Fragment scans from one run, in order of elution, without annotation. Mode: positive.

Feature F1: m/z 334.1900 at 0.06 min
vs [above 60% of base peak]:
317.156
s [25-60%]:
97.137 101.063 113.044 115.088 167.173 169.190 171.065 316.292
m [5-25%]:
95.131 99.041 109.118 111.050 123.128 131.090 139.135 141.176 149.171 155.151 157.178 204.249 229.167 257.084 259.309 267.248 271.049 274.239 299.121

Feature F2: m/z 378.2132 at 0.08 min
vs [above 60% of base peak]:
378.217
s [25-60%]:
343.196 360.251 361.154
m [5-25%]:
99.065 101.036 111.023 113.043 115.100 123.144 137.107 141.054 157.156 195.069 213.135 235.143 248.082 318.128 319.007 320.061 332.114 334.218 337.230 355.342
w [below 5%]:
95.098 315.233 316.297 341.831

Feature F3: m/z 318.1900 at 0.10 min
vs [above 60% of base peak]:
301.116
s [25-60%]:
157.033
m [5-25%]:
95.125 98.996 101.044 109.102 112.995 115.041 122.995 155.171 169.065 243.201 282.991 300.271
w [below 5%]:
110.963 125.030 137.150 141.109 143.047 164.981 167.133 182.897 203.083 233.038 255.150 258.120 259.054 273.105

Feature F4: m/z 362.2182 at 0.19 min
vs [above 60% of base peak]:
345.133
m [5-25%]:
95.119 97.092 99.033 101.086 113.153 115.023 123.069 157.135 215.162 232.192 295.209 299.149 302.116 326.391 327.236 344.321
w [below 5%]:
111.045 136.958 155.133 169.219 191.234 247.208 275.179 285.270 303.113 305.187 317.284

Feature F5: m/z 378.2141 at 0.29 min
vs [above 60% of base peak]:
360.166 361.149
s [25-60%]:
99.093 115.032 123.131
m [5-25%]:
101.084 111.109 127.077 155.162 157.106 159.138 171.044 183.131 248.172 269.242 280.221 293.152 297.176 308.333 311.127 315.134 318.227 319.207 325.299 334.069 335.263 343.253 348.661

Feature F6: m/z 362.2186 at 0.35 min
vs [above 60% of base peak]:
345.183
s [25-60%]:
344.418
m [5-25%]:
111.122 113.102 115.010 157.076 181.215 255.239 285.192 299.097 302.115 303.160 326.226 327.269
w [below 5%]:
93.016 101.125 123.060 127.054 137.122 169.201 171.118 277.210 279.173 316.017 317.243 318.205 319.104 346.011

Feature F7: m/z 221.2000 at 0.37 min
vs [above 60% of base peak]:
203.110
s [25-60%]:
175.110
m [5-25%]:
109.134 110.922 113.152 121.055 133.060 159.171 161.189 163.127 179.056 189.157 193.148 204.213
w [below 5%]:
95.131 119.090 123.166 135.072 136.041 141.172 149.069 150.160 151.159 206.149 212.156

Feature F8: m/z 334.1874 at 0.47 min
vs [above 60% of base peak]:
317.183
s [25-60%]:
97.097 101.048 115.095 149.159 169.049 171.166 316.110
m [5-25%]:
99.059 109.097 113.059 123.144 125.107 131.138 137.142 139.150 155.089 157.115 167.081 204.122 246.160 257.216 267.183 271.214 274.209 275.077 291.135 299.086

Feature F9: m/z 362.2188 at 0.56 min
vs [above 60% of base peak]:
345.127
s [25-60%]:
362.220
m [5-25%]:
99.031 101.089 113.051 123.044 141.131 157.117 232.074 254.883 285.195 299.165 302.108 303.104 317.226 327.240 344.200
w [below 5%]:
95.134 109.138 111.112 115.069 155.177 179.160 215.032 225.179 227.159 319.040 347.360

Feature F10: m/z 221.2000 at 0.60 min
vs [above 60% of base peak]:
203.173
s [25-60%]:
175.096
m [5-25%]:
125.123 161.097 163.117 165.189 177.186 179.142 193.246
w [below 5%]:
97.011 113.113 121.162 133.075 137.182 145.125 147.146 150.028 151.127 153.132 159.036 162.175 206.246

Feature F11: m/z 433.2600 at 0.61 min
vs [above 60% of base peak]:
98.984
m [5-25%]:
123.161 133.087 135.059 201.968 208.955 210.951 211.097 254.014 281.325 320.026 381.967 422.200

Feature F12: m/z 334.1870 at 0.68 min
vs [above 60% of base peak]:
317.114
s [25-60%]:
97.106 101.108 115.114 169.074 171.135 316.059
m [5-25%]:
99.043 109.134 111.131 113.080 123.033 127.062 139.037 141.149 149.057 155.089 157.093 167.110 204.132 243.156 257.156 267.272 271.095 274.195 275.083 299.172
w [below 5%]:
121.158

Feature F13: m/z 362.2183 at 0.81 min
vs [above 60% of base peak]:
345.125
m [5-25%]:
99.085 113.073 115.060 123.094 141.094 157.129 275.311 302.098 327.070 344.231
w [below 5%]:
95.121 111.091 153.175 169.138 179.005 181.103 215.121 227.115 232.072 260.162 295.199 299.160 303.110 305.080 317.328 319.094 346.084

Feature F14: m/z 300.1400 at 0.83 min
vs [above 60% of base peak]:
283.194
s [25-60%]:
282.199
m [5-25%]:
242.306 254.197 265.276
w [below 5%]:
173.119 236.104 237.114 239.209 240.222 241.163 249.042 256.191 258.797

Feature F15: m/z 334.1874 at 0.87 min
vs [above 60% of base peak]:
317.175
s [25-60%]:
97.014 99.068 101.015 113.113 115.130 169.086 171.100 316.264
m [5-25%]:
109.068 111.013 123.140 125.133 131.116 139.129 149.102 155.081 157.138 165.051 167.121 183.198 188.971 204.180 257.102 267.143 271.029 274.173 299.225

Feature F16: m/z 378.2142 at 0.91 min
vs [above 60% of base peak]:
360.203 361.237
s [25-60%]:
97.116 99.048 115.107 318.037 334.019
m [5-25%]:
85.035 111.144 112.991 123.037 137.138 138.989 153.102 157.035 159.129 248.181 288.279 300.946 302.275 304.151 311.250 316.203 319.096 320.192 332.715 342.245 343.150

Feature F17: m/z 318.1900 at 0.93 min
vs [above 60% of base peak]:
301.141
s [25-60%]:
157.099
m [5-25%]:
97.062 99.053 109.068 127.148 165.144 169.054 243.184 283.077
w [below 5%]:
95.082 101.107 111.045 113.123 115.052 123.164 125.009 141.095 143.104 155.045 183.207 187.151 201.101 203.197 241.185 255.116 273.329 274.123

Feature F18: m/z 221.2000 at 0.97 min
vs [above 60% of base peak]:
221.197
s [25-60%]:
203.088
m [5-25%]:
161.135 163.153 175.160 179.172 193.111
w [below 5%]:
95.030 111.079 121.017 123.081 125.105 133.132 147.089 151.132 159.191 177.174 180.120 188.855 194.235 204.048

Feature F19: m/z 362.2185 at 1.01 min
vs [above 60% of base peak]:
345.165
m [5-25%]:
97.113 99.060 113.107 123.106 157.088 232.271 285.189 299.202 327.132 343.324 344.293
w [below 5%]:
101.057 115.135 141.131 153.072 181.170 239.003 259.081 275.087 276.906 301.040 302.134 303.237 304.312 317.240 319.075 326.325

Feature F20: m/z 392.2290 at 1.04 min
vs [above 60% of base peak]:
374.197 375.248
s [25-60%]:
113.065 149.001 278.933 280.076 357.140
m [5-25%]:
97.055 99.130 109.063 115.070 122.996 125.144 141.164 150.039 157.094 167.061 171.129 295.118 307.145 332.045 333.069 334.199 341.260 349.078 351.209 356.308 369.161

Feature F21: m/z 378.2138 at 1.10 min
vs [above 60% of base peak]:
97.065 99.044 115.076 123.081 360.118
s [25-60%]:
95.995 125.059 141.091 181.007 181.111 260.201 283.156 360.200 360.251 363.203

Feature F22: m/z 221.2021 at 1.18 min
vs [above 60% of base peak]:
203.148
s [25-60%]:
163.184
m [5-25%]:
113.136 161.170 165.177 175.199 177.111 179.148 193.158 204.231
w [below 5%]:
69.034 107.100 123.145 133.154 135.097 139.170 147.190 159.202 162.091 180.134 189.021 194.087 205.872

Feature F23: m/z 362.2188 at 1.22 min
vs [above 60% of base peak]:
345.136
m [5-25%]:
96.992 99.081 101.057 111.119 113.027 157.088 285.071 302.048 303.166 327.144 344.169
w [below 5%]:
115.101 121.106 123.105 125.066 153.104 215.209 232.254 235.034 271.169 274.107 277.106 295.243 299.053 317.356 318.978 343.343

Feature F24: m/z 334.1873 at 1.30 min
vs [above 60% of base peak]:
317.105
s [25-60%]:
97.067 101.073 171.074 316.227
m [5-25%]:
95.110 99.061 109.091 111.100 113.053 115.083 123.014 125.102 131.155 141.083 149.048 155.129 156.976 165.049 167.107 169.120 187.165 204.167 257.082 267.209 274.204 275.024 299.162

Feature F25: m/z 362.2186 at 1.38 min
vs [above 60% of base peak]:
345.143
m [5-25%]:
97.135 101.119 113.024 123.112 157.008 232.164 299.019 302.203 303.158 317.182 318.209 327.237 344.241
w [below 5%]:
93.047 109.117 141.051 168.997 187.066 191.207 203.182 271.118 275.245 285.166 295.317 304.193 305.161 316.056

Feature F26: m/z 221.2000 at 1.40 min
vs [above 60% of base peak]:
203.129
s [25-60%]:
175.142
m [5-25%]:
109.117 113.021 147.067 161.182 163.176 193.166 204.158
w [below 5%]:
111.048 123.069 125.137 133.089 135.119 139.046 155.105 159.132 164.192 165.147 185.186 200.933 206.200

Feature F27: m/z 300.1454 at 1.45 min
vs [above 60% of base peak]:
283.143
s [25-60%]:
282.170
m [5-25%]:
212.159 224.284 225.123 241.183 242.266 254.222 255.297 265.207
w [below 5%]:
211.116 223.207 237.295 238.105 253.298 256.191 272.317

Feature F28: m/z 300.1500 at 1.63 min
vs [above 60% of base peak]:
283.151
s [25-60%]:
282.318
m [5-25%]:
240.149 241.202 254.012
w [below 5%]:
123.121 137.065 200.103 210.998 227.284 228.908 237.157 242.201 255.192 258.324 283.844

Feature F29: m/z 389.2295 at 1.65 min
vs [above 60% of base peak]:
371.168 372.186
s [25-60%]:
329.190
m [5-25%]:
193.203 237.235 255.220 283.090 301.176 312.193 315.223 327.126 331.192 333.107 343.169 344.305 345.279 346.388 353.165 354.166 359.676 384.024
w [below 5%]:
215.106 235.228 269.315 291.277 326.348 347.157 361.248

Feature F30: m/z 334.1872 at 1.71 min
vs [above 60% of base peak]:
317.150
s [25-60%]:
97.056 101.099 113.084 115.133 148.986 167.137 169.156 171.104 299.006 316.180
m [5-25%]:
99.070 109.044 111.055 123.054 125.100 131.110 139.094 141.078 153.132 157.060 165.134 204.108 243.115 257.129 267.217 271.093 274.185

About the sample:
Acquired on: LTQ Velos ETD
This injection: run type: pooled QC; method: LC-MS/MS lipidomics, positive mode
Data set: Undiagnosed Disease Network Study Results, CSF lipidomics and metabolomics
